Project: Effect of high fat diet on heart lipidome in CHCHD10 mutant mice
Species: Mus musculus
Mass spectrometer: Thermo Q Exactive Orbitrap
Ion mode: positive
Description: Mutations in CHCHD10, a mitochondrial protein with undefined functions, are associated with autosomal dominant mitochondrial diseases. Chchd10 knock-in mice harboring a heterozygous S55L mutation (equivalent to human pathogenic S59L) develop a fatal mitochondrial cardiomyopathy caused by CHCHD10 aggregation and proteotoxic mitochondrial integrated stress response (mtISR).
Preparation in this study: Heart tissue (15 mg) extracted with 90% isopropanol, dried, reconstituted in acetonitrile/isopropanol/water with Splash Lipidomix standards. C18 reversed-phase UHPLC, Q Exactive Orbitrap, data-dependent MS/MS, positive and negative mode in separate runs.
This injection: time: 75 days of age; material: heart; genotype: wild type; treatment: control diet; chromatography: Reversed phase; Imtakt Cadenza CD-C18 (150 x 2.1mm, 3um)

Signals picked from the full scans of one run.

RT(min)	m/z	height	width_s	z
21.53	701.541	5.9e5	9	1
21.53	740.616	4.2e5	12	1
21.53	264.268	3.7e5	8	-
21.53	753.571	2.3e5	7	-
21.55	684.571	9.2e5	11	1
21.55	667.667	6.0e5	8	1
21.55	733.717	5.1e5	11	1
21.55	690.649	4.5e5	15	1
21.55	552.572	4.1e5	9	1
21.57	626.607	3.0e5	17	1
21.59	758.605	3.1e6	12	1
21.59	818.662	2.9e6	11	1
21.59	579.581	1.2e6	12	1
21.59	719.558	7.2e5	9	1
21.59	566.550	6.7e5	8	1
21.59	754.571	6.0e5	9	1
21.59	781.591	5.8e5	11	-
21.59	726.624	5.1e5	16	1
21.59	584.577	3.9e5	11	1
21.59	752.639	3.4e5	14	1
21.59	863.696	2.9e5	13	1
21.59	735.531	2.4e5	7	-
21.59	727.557	2.4e5	8	-
21.61	841.715	2.1e6	12	1
21.61	732.589	2.0e6	9	1
21.61	658.553	1.9e6	11	1
21.61	714.603	1.6e6	9	1
21.61	866.660	4.0e5	18	1
21.63	894.694	2.1e6	11	1
21.63	721.717	1.5e6	9	1
21.63	664.632	1.2e6	11	1
21.63	707.702	1.1e6	11	1
21.63	693.686	4.1e5	8	1
21.63	904.758	3.5e5	29	-
21.65	803.699	2.7e6	9	1
21.65	693.542	2.5e6	8	1
21.65	874.652	1.3e6	13	1
21.65	678.650	5.7e5	11	1
21.65	575.503	3.8e5	9	-
21.65	774.635	3.5e5	11	1
21.65	671.555	2.9e5	13	1
21.65	931.777	2.3e5	23	-
21.67	820.663	1.7e6	9	1
21.67	798.681	1.4e6	8	1
21.67	1026.773	8.5e5	8	1
21.67	709.516	7.8e5	9	1
21.67	830.707	5.9e5	8	1
21.67	896.637	5.6e5	13	1
21.67	780.669	4.5e5	9	1
21.67	743.704	4.3e5	13	1
21.67	825.680	4.3e5	9	1
21.67	1031.728	4.2e5	8	1
21.67	880.672	4.1e5	8	-
21.67	914.616	3.1e5	9	1
21.67	1052.788	3.1e5	8	1
21.67	938.633	3.1e5	11	1
21.67	1024.614	2.5e5	11	1
21.67	785.624	2.3e5	21	-
21.69	853.654	3.7e6	8	1
21.69	922.659	2.6e6	12	1
21.69	838.182	1.2e6	8	1
21.69	760.620	1.2e6	11	1
21.69	905.669	7.7e5	9	1
21.69	768.628	6.2e5	9	1
21.69	895.638	4.3e5	12	-
21.69	793.614	3.2e5	9	-
21.69	905.761	3.1e5	26	-
21.71	1024.765	4.9e5	9	1
21.71	734.602	3.4e5	14	1
21.73	598.559	3.4e5	8	-
21.73	686.521	3.1e5	11	-
21.73	973.653	2.3e5	6	-
21.75	784.620	4.9e5	23	-
21.75	892.675	2.8e5	11	1
21.75	648.562	2.7e5	7	-
21.75	654.552	2.4e5	8	-
21.75	790.670	2.3e5	14	-
21.77	670.576	3.7e6	8	1
21.77	870.694	3.5e6	10	1
21.77	385.273	1.7e6	8	1
21.77	675.532	1.5e6	8	1
21.77	740.641	7.1e5	11	1
21.77	691.505	6.5e5	8	1
21.77	626.571	6.4e5	10	1
21.77	631.528	3.8e5	10	-
21.77	651.532	3.7e5	14	1
21.77	1007.637	2.8e5	14	-
21.77	745.598	2.1e5	6	-
21.79	766.656	1.1e6	11	1
21.79	652.587	8.6e5	10	1
21.79	657.543	5.1e5	10	-
21.79	646.577	4.3e5	10	-
21.79	389.305	3.4e5	14	-
21.79	850.673	3.4e5	7	-
21.79	771.611	3.3e5	10	1
21.79	676.586	3.2e5	8	1
21.79	797.627	2.3e5	12	-
21.81	688.621	6.7e5	10	1
21.81	828.647	5.2e5	10	-
21.81	1076.791	4.3e5	8	1
